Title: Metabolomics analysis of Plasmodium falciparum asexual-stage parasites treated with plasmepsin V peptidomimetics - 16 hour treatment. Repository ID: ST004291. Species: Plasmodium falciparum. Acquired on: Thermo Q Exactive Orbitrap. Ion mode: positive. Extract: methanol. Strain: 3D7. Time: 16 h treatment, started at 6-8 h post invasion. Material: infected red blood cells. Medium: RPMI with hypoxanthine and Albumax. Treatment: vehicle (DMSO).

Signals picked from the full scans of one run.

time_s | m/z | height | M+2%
1670 | 447.915 | 2.3e5 | -
1670 | 143.117 | 2.1e5 | -
1670 | 239.162 | 1.4e5 | -
1670 | 548.865 | 1.3e5 | -
1670 | 217.096 | 1.1e5 | -
1670 | 214.180 | 1.0e5 | -
1671 | 163.133 | 3.3e5 | -
1671 | 262.164 | 2.7e5 | -
1672 | 191.164 | 2.4e5 | -
1672 | 100.109 | 1.6e5 | -
1672 | 213.177 | 8.7e4 | -
1676 | 138.091 | 1.2e5 | -
1677 | 453.446 | 3.3e5 | -
1677 | 405.198 | 2.7e5 | -
1678 | 619.478 | 3.3e5 | -
1679 | 340.429 | 3.3e5 | -
1683 | 296.917 | 2.1e5 | -
1683 | 340.415 | 1.6e5 | -
1683 | 92.045 | 1.3e5 | -
1685 | 340.094 | 3.4e5 | -
1685 | 352.753 | 3.3e5 | -
1685 | 475.828 | 2.2e5 | -
1685 | 499.402 | 1.9e5 | -
1685 | 701.540 | 1.3e5 | -
1685 | 193.142 | 1.3e5 | -
1687 | 453.090 | 2.6e5 | -
1687 | 348.256 | 1.8e5 | -
1688 | 85.189 | 1.4e5 | -
1689 | 97.684 | 1.5e5 | -
1689 | 100.109 | 2.0e5 | -
1689 | 391.283 | 1.4e5 | -
1689 | 169.876 | 1.2e5 | -
1691 | 473.378 | 2.1e5 | -
1691 | 704.501 | 1.7e5 | -
1693 | 227.212 | 2.3e5 | -
1695 | 340.418 | 2.9e5 | -
1695 | 340.829 | 2.7e5 | -
1695 | 446.227 | 1.0e5 | -
1696 | 227.198 | 3.1e5 | -
1696 | 415.222 | 2.8e5 | -
1696 | 400.243 | 2.7e5 | -
1697 | 435.330 | 2.7e5 | -
1697 | 465.337 | 1.4e5 | -
1697 | 146.980 | 1.3e5 | -
1698 | 348.257 | 1.2e5 | -
1700 | 218.154 | 2.0e5 | -
1700 | 150.091 | 8.0e4 | -
1701 | 340.717 | 2.3e5 | -
1702 | 340.327 | 3.0e5 | -
1702 | 277.730 | 1.5e5 | -
1703 | 121.072 | 2.3e5 | -
1703 | 453.428 | 1.8e5 | -
1703 | 226.179 | 1.8e5 | -
1703 | 340.680 | 1.4e5 | -
1703 | 213.177 | 6.7e4 | -
1705 | 199.169 | 1.1e5 | -
1705 | 136.075 | 9.7e4 | -
1705 | 222.112 | 7.8e4 | -
1705 | 284.222 | 7.8e4 | -
1705 | 163.123 | 4.7e4 | -
1706 | 158.096 | 9.4e4 | -
1706 | 453.239 | 6.3e4 | -
1707 | 258.134 | 7.2e4 | -
1707 | 349.264 | 7.1e4 | -
1707 | 217.180 | 5.8e4 | -
1708 | 152.070 | 6.8e4 | -
1708 | 230.247 | 5.7e4 | -
1709 | 136.062 | 5.1e4 | -
1710 | 120.055 | 1.0e5 | -
1710 | 915.793 | 6.3e4 | -
1710 | 232.127 | 6.1e4 | -
1710 | 185.042 | 3.7e4 | -
1710 | 196.105 | 3.6e4 | -
1710 | 178.123 | 3.6e4 | -
1710 | 168.123 | 3.5e4 | -
1711 | 179.064 | 5.8e4 | -
1711 | 174.128 | 4.6e4 | -
1711 | 614.809 | 4.3e4 | -
1712 | 165.066 | 1.5e5 | -
1712 | 251.164 | 7.5e4 | -
1712 | 304.248 | 7.5e4 | -
1712 | 112.050 | 5.0e4 | -
1712 | 122.081 | 4.8e4 | -
1712 | 495.882 | 4.5e4 | -
1712 | 123.063 | 3.9e4 | -
1713 | 227.138 | 5.2e4 | -
1713 | 227.206 | 4.2e4 | -
1713 | 517.865 | 4.0e4 | -
1714 | 235.119 | 1.6e5 | -
1714 | 453.445 | 4.5e4 | -
1714 | 129.102 | 4.3e4 | -
1714 | 177.055 | 3.9e4 | -
1715 | 811.800 | 4.4e4 | -
1716 | 1178.728 | 4.1e4 | -
1716 | 256.059 | 3.6e4 | -
1718 | 413.288 | 4.2e4 | -
1720 | 150.112 | 3.6e4 | -
1721 | 495.881 | 4.9e4 | -
1721 | 138.066 | 3.7e4 | -
1721 | 163.075 | 3.7e4 | -
